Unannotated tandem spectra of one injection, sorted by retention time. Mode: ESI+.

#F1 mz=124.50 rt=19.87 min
58.0655 370
59.0484 507
59.0714 155
65.0386 477
72.0799 137
73.0640 198
77.0379 163
79.0499 108
89.0589 119
91.0526 209
93.0564 121
103.0523 98
106.0628 82
108.0787 140
109.0791 105
114.0901 153
116.0733 110
118.0854 1000
119.0865 156
120.0829 166
121.0291 236
122.0939 135

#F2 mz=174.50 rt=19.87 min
57.0687 138
65.0375 120
73.0634 124
77.0371 142
79.0542 115
91.0541 166
102.0882 160
107.0811 207
115.0525 128
121.0255 135
133.0611 137
135.0429 352
135.1029 172
147.0889 113
149.0210 588
157.0826 110
158.0975 127
158.1521 1000
159.1548 155
162.1099 131
163.1246 173
170.0955 130

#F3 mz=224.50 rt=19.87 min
57.0681 149
69.0673 131
91.0540 201
93.0673 242
95.0847 130
121.0288 179
140.9987 171
145.1034 164
149.0224 1000
150.0275 150
158.0273 136
159.0633 224
177.0539 169
177.1263 130
203.1427 161
205.1567 557
206.1633 213
214.0874 144
215.1486 130
217.1072 191
219.1715 160
220.1828 296

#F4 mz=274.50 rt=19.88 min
57.0706 33
74.0971 31
121.0283 32
149.0238 1000
150.0277 93
205.0871 79
256.3024 44

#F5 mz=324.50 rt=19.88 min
69.0711 178
112.8959 214
123.1180 189
147.0814 475
171.1178 173
183.1013 244
197.9313 200
263.2382 169
279.2343 302
281.2478 1000
282.2541 218
295.2329 184
299.2625 267
300.3585 536
301.1443 529
304.3040 473
307.2455 370
310.3186 334
313.2740 224
317.1158 405
321.2391 521
322.2426 248

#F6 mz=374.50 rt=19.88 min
133.0902 246
149.0218 1000
163.0742 269
227.1270 633
287.2356 266
319.2592 235
329.2469 228
331.2609 437
343.2548 292
349.2701 339
350.2879 235
353.2595 247
355.2360 198
358.3625 398
361.2901 200
363.2994 362
365.2120 257
365.2662 224
366.2629 218
370.2947 321
371.3042 327
372.3015 209

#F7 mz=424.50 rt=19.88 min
165.0911 430
185.1245 185
221.1550 314
271.1571 561
347.3155 370
355.2599 185
373.2843 240
385.3164 195
387.3233 570
389.3430 1000
390.3451 312
391.3125 313
397.2984 668
398.3022 184
401.3206 288
403.3226 348
406.2783 189
407.3497 443
411.3229 258
413.3435 298
414.3399 283
415.3154 302

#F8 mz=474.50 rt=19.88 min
223.1682 518
315.1785 321
341.0161 384
403.3282 286
409.3057 298
411.3261 264
413.3405 264
427.3182 439
429.0863 322
429.3343 501
431.3499 387
441.3198 578
445.1195 371
445.3310 718
447.3402 673
449.3566 367
458.3449 398
461.3201 482
463.3405 1000
464.3452 294
465.3540 952
467.3336 398

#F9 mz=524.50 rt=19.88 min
104.1066 250
184.0740 1000
223.1692 192
281.0535 245
375.1718 167
431.2366 135
475.3875 113
485.3449 292
487.2927 364
501.2999 626
502.3706 358
503.3195 587
504.3231 302
505.3389 562
506.3593 540
507.3582 366
508.3598 149
517.2916 168
519.3083 485
520.3152 173
521.3238 893
522.3297 400

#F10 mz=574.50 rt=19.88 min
184.0714 156
503.2511 228
519.4069 125
550.3817 563
550.6227 113
551.3896 480
552.3838 118
553.3471 113
557.3777 110
559.3874 199
560.3889 124
561.3213 175
562.3256 1000
563.2048 134
563.3287 551
564.3304 203
565.3353 185
567.3273 648
568.3307 216
569.3225 185
571.3375 207
572.3580 111

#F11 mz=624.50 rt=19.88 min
165.0914 288
184.0730 309
355.0745 545
356.0731 254
429.3767 255
603.4022 254
605.4055 346
606.4112 210
607.4310 187
609.3767 192
610.1855 940
611.1929 563
611.3571 1000
612.1843 331
612.3607 432
613.1826 287
613.3470 246
616.1776 387
617.4394 361
619.4089 359
619.4788 212
622.4164 189

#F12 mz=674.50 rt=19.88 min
99.0790 32
157.1209 142
215.1601 49
429.0888 33
639.4690 119
640.4661 41
655.3775 119
656.3760 32
656.4925 1000
657.4966 438
658.3947 36
658.5016 126
659.3931 34
659.5014 30
661.3723 63
661.4352 129
662.4178 101
663.4124 114
664.4275 38
665.4555 53
666.4644 72
667.4771 30

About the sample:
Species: Homo sapiens
Instrument: TripleTOF 5600+
Clinical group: NASH without carcinoma
Material: serum
Method: SWATH positive mode
Data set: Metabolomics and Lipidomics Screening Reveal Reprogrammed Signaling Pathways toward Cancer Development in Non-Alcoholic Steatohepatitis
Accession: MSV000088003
